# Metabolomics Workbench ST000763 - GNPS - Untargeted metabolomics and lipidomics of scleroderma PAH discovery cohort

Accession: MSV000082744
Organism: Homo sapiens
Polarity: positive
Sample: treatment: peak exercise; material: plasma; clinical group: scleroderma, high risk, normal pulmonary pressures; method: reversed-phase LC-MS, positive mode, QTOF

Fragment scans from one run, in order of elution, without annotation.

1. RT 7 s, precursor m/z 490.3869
490.391 ... 999; 100.112 ... 497; 455.335 ... 64; 391.288 ... 61; 407.231 ... 48; 369.929 ... 46
149.028 ... 43; 88.115 ... 39; 473.135 ... 35; 473.280 ... 35

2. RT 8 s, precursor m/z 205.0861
205.085 ... 999; 118.081 ... 738; 84.993 ... 261; 78.984 ... 176; 145.049 ... 159; 117.062 ... 122
118.938 ... 118; 85.073 ... 117; 127.950 ... 107; 103.000 ... 100

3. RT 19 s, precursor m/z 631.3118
217.097 ... 999; 433.187 ... 884; 173.072 ... 651; 155.063 ... 565; 389.164 ... 396; 605.253 ... 295
477.213 ... 256; 622.773 ... 255; 345.140 ... 219; 613.767 ... 165

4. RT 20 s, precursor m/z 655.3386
655.336 ... 999; 217.106 ... 235; 433.206 ... 177; 155.069 ... 174; 173.080 ... 149; 389.180 ... 108
637.820 ... 99; 646.819 ... 82; 261.131 ... 75; 477.233 ... 74

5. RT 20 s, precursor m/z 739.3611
739.359 ... 999; 433.207 ... 278; 217.107 ... 264; 649.306 ... 204; 155.070 ... 151; 173.080 ... 140
389.180 ... 133; 693.330 ... 89; 605.280 ... 83; 730.845 ... 77

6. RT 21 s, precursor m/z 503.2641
503.260 ... 999; 217.106 ... 784; 433.207 ... 637; 155.071 ... 612; 173.080 ... 422; 477.230 ... 345
494.751 ... 304; 175.033 ... 240; 389.176 ... 239; 486.227 ... 238

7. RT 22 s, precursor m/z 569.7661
217.108 ... 999; 552.256 ... 772; 173.080 ... 742; 472.177 ... 549; 569.771 ... 470; 112.896 ... 423
546.951 ... 400; 561.233 ... 393; 155.070 ... 375; 561.260 ... 357

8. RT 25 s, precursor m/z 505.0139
505.015 ... 999; 395.047 ... 171; 187.100 ... 117; 285.076 ... 31; 151.122 ... 16; 172.977 ... 7
267.066 ... 6

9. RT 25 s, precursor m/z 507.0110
507.011 ... 999; 397.044 ... 122; 187.100 ... 111; 395.046 ... 81; 189.096 ... 31; 285.076 ... 29
151.123 ... 21; 505.401 ... 9; 287.074 ... 7; 172.977 ... 7

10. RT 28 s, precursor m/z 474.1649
474.165 ... 999; 88.113 ... 802; 88.077 ... 691; 387.181 ... 233; 105.071 ... 48; 267.121 ... 26
121.067 ... 25

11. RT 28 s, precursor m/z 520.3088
520.302 ... 999; 88.114 ... 344; 88.077 ... 97; 503.219 ... 11; 433.199 ... 10; 219.171 ... 9
177.109 ... 8; 476.235 ... 8; 476.212 ... 7; 116.108 ... 6

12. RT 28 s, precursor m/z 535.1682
535.167 ... 999; 453.167 ... 75; 302.988 ... 44; 348.976 ... 41; 431.143 ... 24; 188.074 ... 22
293.958 ... 14; 102.127 ... 12; 301.980 ... 11; 518.227 ... 10

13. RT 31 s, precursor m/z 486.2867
486.283 ... 999; 100.113 ... 496; 387.180 ... 152; 83.087 ... 50; 105.071 ... 42; 267.123 ... 23
121.065 ... 16; 484.739 ... 15; 55.058 ... 15; 281.103 ... 6

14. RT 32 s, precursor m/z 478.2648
478.264 ... 999; 461.311 ... 239; 460.186 ... 173; 297.119 ... 113; 450.212 ... 94; 443.275 ... 90
88.110 ... 55; 432.189 ... 49; 416.201 ... 48; 285.122 ... 48

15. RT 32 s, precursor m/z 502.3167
415.212 ... 999; 88.113 ... 890; 88.077 ... 738; 119.086 ... 523; 135.080 ... 126; 281.137 ... 97
500.702 ... 74; 70.069 ... 34; 295.116 ... 26; 397.200 ... 19

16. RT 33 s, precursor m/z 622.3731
219.174 ... 999; 437.194 ... 173; 605.290 ... 173; 387.183 ... 168; 605.257 ... 164; 453.164 ... 140
208.133 ... 139; 203.148 ... 105; 437.174 ... 94; 415.205 ... 54

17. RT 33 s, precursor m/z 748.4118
748.410 ... 999; 453.170 ... 352; 415.210 ... 330; 432.233 ... 258; 437.199 ... 213; 438.201 ... 197
416.215 ... 196; 417.220 ... 133; 438.185 ... 125; 454.185 ... 120

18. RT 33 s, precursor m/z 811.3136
425.135 ... 999; 397.282 ... 155; 811.308 ... 142; 437.197 ... 65; 453.166 ... 50; 425.184 ... 31
397.160 ... 28; 397.227 ... 17; 397.198 ... 15; 751.254 ... 14

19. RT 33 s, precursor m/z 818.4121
415.211 ... 999; 432.237 ... 500; 818.409 ... 291; 387.179 ... 270; 404.205 ... 145; 119.086 ... 109
281.138 ... 58; 135.080 ... 29; 267.121 ... 19; 295.118 ... 16

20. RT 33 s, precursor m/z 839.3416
453.166 ... 999; 425.135 ... 274; 839.339 ... 158; 437.193 ... 15

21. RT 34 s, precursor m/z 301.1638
180.977 ... 999; 113.060 ... 635; 214.155 ... 401; 241.035 ... 329; 301.161 ... 313; 266.219 ... 231
254.281 ... 169; 200.063 ... 125; 269.122 ... 116; 254.104 ... 113

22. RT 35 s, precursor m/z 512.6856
453.164 ... 999; 327.199 ... 701; 379.106 ... 310; 319.078 ... 309; 495.382 ... 200; 185.015 ... 188
423.331 ... 171; 133.088 ... 163; 233.045 ... 157; 221.142 ... 123

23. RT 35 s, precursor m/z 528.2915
528.294 ... 999; 415.211 ... 576; 119.087 ... 311; 114.093 ... 170; 468.141 ... 92; 327.203 ... 84
135.081 ... 74; 248.027 ... 54; 281.139 ... 46; 493.379 ... 37

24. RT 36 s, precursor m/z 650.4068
650.402 ... 999; 219.174 ... 487; 235.180 ... 302; 415.213 ... 208; 236.185 ... 179; 236.134 ... 55
119.084 ... 45; 437.186 ... 38; 437.206 ... 28; 438.197 ... 27

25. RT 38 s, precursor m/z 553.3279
139.122 ... 999; 553.320 ... 592; 536.140 ... 168; 437.191 ... 130; 536.162 ... 103; 139.089 ... 67
453.155 ... 54; 97.074 ... 53; 454.175 ... 48; 402.068 ... 40

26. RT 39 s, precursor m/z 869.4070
455.168 ... 999; 454.171 ... 617; 453.167 ... 410

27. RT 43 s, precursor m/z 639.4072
225.197 ... 999; 535.165 ... 400; 639.417 ... 250; 437.200 ... 79; 453.176 ... 75; 437.178 ... 56
225.165 ... 53; 119.088 ... 47; 475.140 ... 45; 415.234 ... 42

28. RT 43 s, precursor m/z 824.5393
438.197 ... 999; 437.194 ... 803; 409.174 ... 96; 410.176 ... 80; 415.212 ... 61; 824.531 ... 23
432.240 ... 16

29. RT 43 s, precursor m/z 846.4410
415.211 ... 999; 432.238 ... 328; 846.442 ... 133; 119.086 ... 112; 281.139 ... 95; 135.081 ... 41
397.201 ... 27; 295.118 ... 25

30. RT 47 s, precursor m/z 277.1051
157.018 ... 999; 98.976 ... 938; 277.108 ... 791; 217.036 ... 361; 159.033 ... 229; 217.075 ... 206
158.013 ... 161; 221.122 ... 139; 133.062 ... 121; 159.001 ... 118

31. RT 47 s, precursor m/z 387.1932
387.195 ... 999; 331.131 ... 989; 370.187 ... 685; 314.125 ... 424; 175.016 ... 383; 313.123 ... 180
275.068 ... 119; 327.075 ... 58; 83.051 ... 53; 173.128 ... 52

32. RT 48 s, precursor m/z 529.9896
100.113 ... 999; 529.991 ... 623; 102.129 ... 94; 83.089 ... 89; 415.209 ... 57; 474.148 ... 53
119.086 ... 36; 512.193 ... 32; 55.058 ... 31; 88.113 ... 26

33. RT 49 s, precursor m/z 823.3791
437.193 ... 999; 823.378 ... 600; 409.173 ... 297; 438.196 ... 53; 439.201 ... 37; 408.187 ... 26
407.185 ... 22; 455.164 ... 14; 453.161 ... 12

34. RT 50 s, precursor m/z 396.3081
396.313 ... 999; 322.916 ... 768; 378.976 ... 712; 98.984 ... 248; 210.951 ... 231; 343.267 ... 127
212.948 ... 114; 100.115 ... 84; 361.276 ... 81; 85.029 ... 62

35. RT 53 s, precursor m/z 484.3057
484.303 ... 999; 100.113 ... 185; 88.114 ... 114; 431.355 ... 74; 467.371 ... 72; 251.127 ... 70
449.359 ... 62; 403.358 ... 55; 413.340 ... 43; 88.077 ... 39

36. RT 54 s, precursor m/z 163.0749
105.035 ... 999; 163.076 ... 830; 77.040 ... 518; 102.090 ... 87; 103.097 ... 78; 102.965 ... 78
145.007 ... 35; 62.930 ... 34; 62.941 ... 31; 107.074 ... 30

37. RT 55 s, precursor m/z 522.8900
522.890 ... 999; 450.153 ... 186; 320.919 ... 184; 449.148 ... 169; 318.926 ... 162; 208.952 ... 127
93.012 ... 91; 412.925 ... 88; 98.986 ... 78; 210.951 ... 59

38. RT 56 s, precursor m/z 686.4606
272.257 ... 999; 254.284 ... 254; 256.299 ... 144; 271.319 ... 70; 257.300 ... 65; 270.319 ... 33
258.307 ... 26; 272.314 ... 25; 290.267 ... 23; 270.304 ... 22

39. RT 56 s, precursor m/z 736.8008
736.807 ... 999; 719.820 ... 130; 256.300 ... 126; 257.304 ... 59; 626.833 ... 49; 624.823 ... 26
624.858 ... 24; 397.920 ... 23; 514.877 ... 18; 284.944 ... 16

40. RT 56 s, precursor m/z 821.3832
407.183 ... 999; 437.194 ... 663; 256.301 ... 189; 821.372 ... 173; 761.267 ... 57; 761.427 ... 45
759.163 ... 34; 257.307 ... 26; 761.349 ... 23; 761.378 ... 11

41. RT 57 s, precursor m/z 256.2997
256.299 ... 999; 60.083 ... 97; 57.073 ... 64; 71.087 ... 43; 58.068 ... 34; 85.102 ... 23

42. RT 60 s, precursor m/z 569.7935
254.284 ... 999; 256.298 ... 801; 257.297 ... 15

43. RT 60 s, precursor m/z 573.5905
257.303 ... 999; 256.299 ... 866; 258.306 ... 462; 270.315 ... 28

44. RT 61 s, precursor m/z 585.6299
270.315 ... 999; 256.299 ... 971; 585.626 ... 372; 270.277 ... 18; 257.308 ... 16

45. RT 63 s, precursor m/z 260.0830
98.976 ... 999; 140.002 ... 357; 159.033 ... 320; 158.996 ... 245; 200.061 ... 163; 200.022 ... 69
219.092 ... 45; 219.057 ... 37; 54.988 ... 16; 243.124 ... 15

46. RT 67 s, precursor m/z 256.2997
256.299 ... 999; 60.083 ... 102; 57.073 ... 62; 71.087 ... 45; 58.068 ... 34; 85.102 ... 24

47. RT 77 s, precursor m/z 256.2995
256.300 ... 999; 60.084 ... 104; 57.073 ... 56; 71.088 ... 32; 58.068 ... 26; 85.103 ... 17

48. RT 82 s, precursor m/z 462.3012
462.302 ... 999; 445.330 ... 149; 59.063 ... 145; 427.302 ... 82; 60.086 ... 73; 223.174 ... 70
445.118 ... 67; 409.310 ... 56; 445.143 ... 50; 341.032 ... 44

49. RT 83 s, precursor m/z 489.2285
489.229 ... 999; 59.063 ... 212; 431.180 ... 96; 223.053 ... 58; 416.212 ... 38; 392.351 ... 36
324.262 ... 33; 256.293 ... 29; 151.103 ... 23; 267.174 ... 23

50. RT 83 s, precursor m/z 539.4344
521.419 ... 999; 503.405 ... 626; 539.427 ... 536; 504.411 ... 458; 455.181 ... 219; 256.302 ... 180
104.107 ... 162; 486.406 ... 156; 522.439 ... 146; 468.381 ... 115

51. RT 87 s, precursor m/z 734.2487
616.176 ... 999; 638.160 ... 204; 674.228 ... 200; 734.246 ... 72; 594.161 ... 48; 521.136 ... 33
549.335 ... 18; 557.164 ... 17; 656.170 ... 14; 630.186 ... 12

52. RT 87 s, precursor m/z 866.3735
866.364 ... 999; 638.157 ... 964; 594.166 ... 130; 521.139 ... 65; 656.167 ... 43; 498.152 ... 11

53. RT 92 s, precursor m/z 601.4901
416.257 ... 999; 415.253 ... 658; 133.087 ... 306; 584.445 ... 214; 177.112 ... 174; 89.061 ... 136
519.327 ... 113; 134.090 ... 70; 178.117 ... 65; 372.231 ... 58

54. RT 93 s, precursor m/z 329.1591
98.987 ... 999; 329.158 ... 526; 174.992 ... 438; 253.000 ... 381; 129.018 ... 342; 139.004 ... 331
217.036 ... 317; 176.994 ... 268; 157.014 ... 250; 250.994 ... 242

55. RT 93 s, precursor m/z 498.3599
184.074 ... 999; 480.334 ... 763; 185.077 ... 517; 186.078 ... 344; 104.108 ... 239; 105.112 ... 100
125.001 ... 72; 86.099 ... 51; 315.280 ... 48; 421.265 ... 40

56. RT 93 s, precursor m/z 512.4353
327.203 ... 999; 495.388 ... 265; 133.087 ... 244; 89.062 ... 131; 177.113 ... 121; 283.175 ... 40
221.140 ... 37; 239.150 ... 33; 309.190 ... 18; 441.370 ... 18

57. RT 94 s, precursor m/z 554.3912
496.341 ... 999; 184.075 ... 131; 554.393 ... 127; 478.329 ... 75; 104.109 ... 26

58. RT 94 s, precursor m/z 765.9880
518.321 ... 999; 459.250 ... 263; 256.300 ... 243; 765.985 ... 239; 519.326 ... 61; 460.262 ... 28
104.108 ... 24; 616.171 ... 23; 617.184 ... 22; 618.197 ... 16

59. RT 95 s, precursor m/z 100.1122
55.058 ... 999; 100.114 ... 779; 83.087 ... 777; 53.042 ... 45

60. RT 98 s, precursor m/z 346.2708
346.275 ... 999; 329.006 ... 443; 98.985 ... 206; 252.999 ... 151; 174.992 ... 108; 176.990 ... 57
329.254 ... 51; 251.001 ... 45; 329.097 ... 39; 311.258 ... 31

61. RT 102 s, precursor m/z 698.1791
638.157 ... 999; 698.178 ... 502; 284.331 ... 176; 594.168 ... 171; 521.141 ... 101; 656.167 ... 54
498.149 ... 19; 579.144 ... 17

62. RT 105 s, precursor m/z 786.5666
284.331 ... 999; 786.560 ... 299; 544.336 ... 118; 256.301 ... 73; 184.072 ... 29; 522.340 ... 27
724.316 ... 22; 545.324 ... 20; 616.178 ... 18; 532.332 ... 15

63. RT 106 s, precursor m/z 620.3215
620.322 ... 999; 560.297 ... 140; 504.276 ... 89; 184.072 ... 46; 457.202 ... 46; 321.210 ... 39
104.108 ... 34; 501.227 ... 34; 445.199 ... 25; 162.946 ... 16

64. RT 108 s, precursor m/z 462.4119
462.414 ... 999; 100.113 ... 278; 402.202 ... 158; 284.331 ... 58; 342.204 ... 55; 341.018 ... 54
445.246 ... 45; 281.176 ... 37; 363.312 ... 36; 401.194 ... 33

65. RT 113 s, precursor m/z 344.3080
344.308 ... 999; 327.077 ... 200; 268.299 ... 135; 327.010 ... 56; 58.069 ... 30; 250.998 ... 19
98.986 ... 19; 174.992 ... 16; 302.241 ... 14; 59.063 ... 14

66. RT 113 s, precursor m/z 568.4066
510.356 ... 999; 568.408 ... 146; 184.073 ... 110; 492.344 ... 74; 104.108 ... 20

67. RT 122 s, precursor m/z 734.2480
616.174 ... 999; 674.225 ... 193; 638.161 ... 178; 734.252 ... 84; 594.163 ... 34; 521.134 ... 14
557.155 ... 14; 656.170 ... 13

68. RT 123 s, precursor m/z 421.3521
404.238 ... 999; 239.152 ... 921; 330.172 ... 355; 256.998 ... 298; 326.037 ... 242; 320.187 ... 220
361.045 ... 212; 338.215 ... 199; 89.061 ... 186; 260.160 ... 180

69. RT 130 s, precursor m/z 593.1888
558.465 ... 999; 533.364 ... 775; 575.467 ... 597; 511.207 ... 562; 496.073 ... 526; 557.463 ... 440
576.458 ... 405; 552.456 ... 351; 496.091 ... 332; 576.484 ... 328

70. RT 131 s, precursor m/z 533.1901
382.184 ... 999; 533.190 ... 719; 231.174 ... 235; 119.087 ... 130; 161.096 ... 116; 474.267 ... 83
120.088 ... 67; 175.110 ... 57; 133.065 ... 52; 237.164 ... 34

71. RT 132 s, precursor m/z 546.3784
487.280 ... 999; 341.306 ... 365; 146.982 ... 239; 86.098 ... 25; 363.286 ... 22; 544.615 ... 19
285.280 ... 15

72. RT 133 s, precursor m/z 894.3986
894.394 ... 999; 638.156 ... 969; 594.166 ... 163; 521.139 ... 81; 656.166 ... 79; 498.147 ... 15
550.177 ... 10; 579.148 ... 10

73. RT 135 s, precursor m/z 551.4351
295.195 ... 999; 551.435 ... 814; 534.288 ... 285; 534.201 ... 120; 119.087 ... 69; 184.074 ... 66
383.188 ... 58; 507.362 ... 35; 120.090 ... 30; 506.362 ... 22

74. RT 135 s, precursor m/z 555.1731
555.173 ... 999; 404.169 ... 146; 538.197 ... 40; 377.084 ... 27; 497.261 ... 22; 497.296 ... 20
299.194 ... 20; 434.169 ... 13; 378.087 ... 10; 295.191 ... 9

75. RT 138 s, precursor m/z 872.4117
617.178 ... 999; 616.174 ... 747; 872.422 ... 638; 546.348 ... 20; 558.163 ... 14

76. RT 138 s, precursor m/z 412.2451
100.113 ... 999; 412.248 ... 969; 370.134 ... 206; 83.086 ... 158; 328.079 ... 103; 395.328 ... 71
370.117 ... 62; 327.078 ... 58; 352.234 ... 54; 88.120 ... 47

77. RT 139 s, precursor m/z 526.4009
184.074 ... 999; 508.367 ... 822; 185.077 ... 494; 186.078 ... 302; 104.108 ... 237; 105.110 ... 82
343.311 ... 64; 125.001 ... 53; 86.098 ... 39

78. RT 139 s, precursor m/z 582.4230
524.371 ... 999; 582.423 ... 138; 184.073 ... 104; 506.360 ... 67; 104.108 ... 20

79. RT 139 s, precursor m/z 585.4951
372.231 ... 999; 371.228 ... 785; 133.086 ... 313; 568.451 ... 271; 177.112 ... 196; 527.381 ... 145
89.061 ... 142; 134.088 ... 81; 178.116 ... 52; 554.329 ... 48

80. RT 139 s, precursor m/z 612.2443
612.247 ... 999; 577.481 ... 320; 595.496 ... 250; 525.376 ... 191; 559.470 ... 134; 524.372 ... 91
435.346 ... 69; 391.356 ... 46; 405.368 ... 46; 502.280 ... 42

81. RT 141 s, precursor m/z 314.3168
59.063 ... 999; 314.313 ... 506; 256.269 ... 312; 100.115 ... 129; 297.280 ... 119; 150.026 ... 92
149.026 ... 87; 92.061 ... 83; 297.244 ... 80; 133.066 ... 64

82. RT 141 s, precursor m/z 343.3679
88.113 ... 999; 256.264 ... 869; 343.369 ... 169; 88.077 ... 120; 298.269 ... 19; 326.314 ... 15
100.112 ... 13

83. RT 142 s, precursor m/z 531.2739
531.275 ... 999; 119.086 ... 391; 397.202 ... 90; 472.311 ... 87; 133.065 ... 83; 411.182 ... 79
263.127 ... 65; 307.117 ... 41; 235.149 ... 35; 243.100 ... 24

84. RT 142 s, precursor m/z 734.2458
616.176 ... 999; 674.232 ... 152; 638.157 ... 105; 734.247 ... 91; 674.195 ... 39; 676.443 ... 34
617.176 ... 22; 521.140 ... 20; 632.191 ... 18; 594.179 ... 14

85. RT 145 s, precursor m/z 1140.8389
546.352 ... 999; 1140.833 ... 791; 487.282 ... 63; 617.177 ... 57; 616.172 ... 29; 547.355 ... 22
572.370 ... 13; 548.357 ... 12; 524.376 ... 11; 574.377 ... 10

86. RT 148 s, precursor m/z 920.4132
920.412 ... 999; 638.157 ... 790; 594.168 ... 110; 521.138 ... 53; 656.168 ... 50; 498.148 ... 10

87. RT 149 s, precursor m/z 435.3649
352.195 ... 999; 336.185 ... 552; 418.269 ... 522; 336.172 ... 351; 239.139 ... 263; 336.205 ... 234
417.368 ... 217; 399.314 ... 213; 133.087 ... 196; 352.157 ... 160

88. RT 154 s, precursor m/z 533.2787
533.282 ... 999; 119.086 ... 236; 120.089 ... 135; 399.210 ... 67; 133.064 ... 51; 413.185 ... 45
398.201 ... 42; 121.093 ... 34; 264.129 ... 28; 134.069 ... 28

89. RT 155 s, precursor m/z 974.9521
637.303 ... 999; 659.284 ... 774; 974.953 ... 610; 654.331 ... 197; 581.240 ... 118; 638.308 ... 100
639.311 ... 87; 660.289 ... 47; 966.450 ... 41; 655.337 ... 35

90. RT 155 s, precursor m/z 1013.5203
736.407 ... 999; 637.307 ... 970; 1013.524 ... 351; 654.330 ... 199; 581.240 ... 103; 737.411 ... 85
638.309 ... 68; 974.942 ... 32; 100.113 ... 29; 893.271 ... 16

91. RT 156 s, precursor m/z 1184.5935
531.274 ... 999; 1184.599 ... 430; 548.300 ... 124; 397.200 ... 61; 637.306 ... 58; 411.181 ... 30
119.086 ... 27; 307.117 ... 19; 654.329 ... 18; 263.127 ... 13

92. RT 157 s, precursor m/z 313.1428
149.024 ... 999; 91.056 ... 776; 313.146 ... 713; 205.087 ... 486; 239.071 ... 78; 296.233 ... 67
60.087 ... 45; 192.929 ... 43; 58.076 ... 30; 85.103 ... 29

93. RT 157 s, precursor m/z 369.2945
369.299 ... 999; 309.212 ... 317; 197.128 ... 28; 327.207 ... 26; 100.114 ... 26; 310.218 ... 13
59.064 ... 11; 351.248 ... 11; 155.080 ... 11; 313.170 ... 10

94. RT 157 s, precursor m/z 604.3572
604.360 ... 999; 74.099 ... 160; 531.275 ... 159; 440.164 ... 46; 119.087 ... 30; 544.122 ... 29
453.321 ... 24; 546.369 ... 19; 531.295 ... 13; 526.172 ... 13

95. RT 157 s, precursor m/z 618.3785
531.275 ... 999; 88.114 ... 363; 119.087 ... 217; 559.172 ... 161; 397.203 ... 122; 88.077 ... 94
263.130 ... 75; 411.181 ... 63; 133.066 ... 47; 558.167 ... 39

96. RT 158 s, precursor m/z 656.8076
639.312 ... 999; 637.306 ... 849; 583.250 ... 376; 581.243 ... 324; 640.315 ... 263; 656.810 ... 236
654.336 ... 113; 582.247 ... 94; 527.185 ... 76; 584.248 ... 70

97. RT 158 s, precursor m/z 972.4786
637.306 ... 999; 654.333 ... 290; 972.482 ... 233; 581.242 ... 134; 638.307 ... 75; 655.336 ... 23
525.180 ... 18

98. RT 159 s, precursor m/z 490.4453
490.442 ... 999; 100.114 ... 861; 310.214 ... 589; 309.202 ... 167; 370.245 ... 144; 369.225 ... 92
327.212 ... 74; 430.244 ... 73; 83.086 ... 71; 370.275 ... 63

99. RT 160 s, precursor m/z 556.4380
556.440 ... 999; 371.229 ... 238; 133.085 ... 64; 89.059 ... 48; 539.424 ... 48; 413.300 ... 46
100.109 ... 36; 177.109 ... 32; 59.065 ... 25; 539.403 ... 19

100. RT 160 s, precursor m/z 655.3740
638.306 ... 999; 582.245 ... 327; 526.183 ... 75; 581.241 ... 62; 525.180 ... 27; 637.303 ... 23
337.023 ... 15; 393.086 ... 14; 394.090 ... 12; 470.121 ... 10
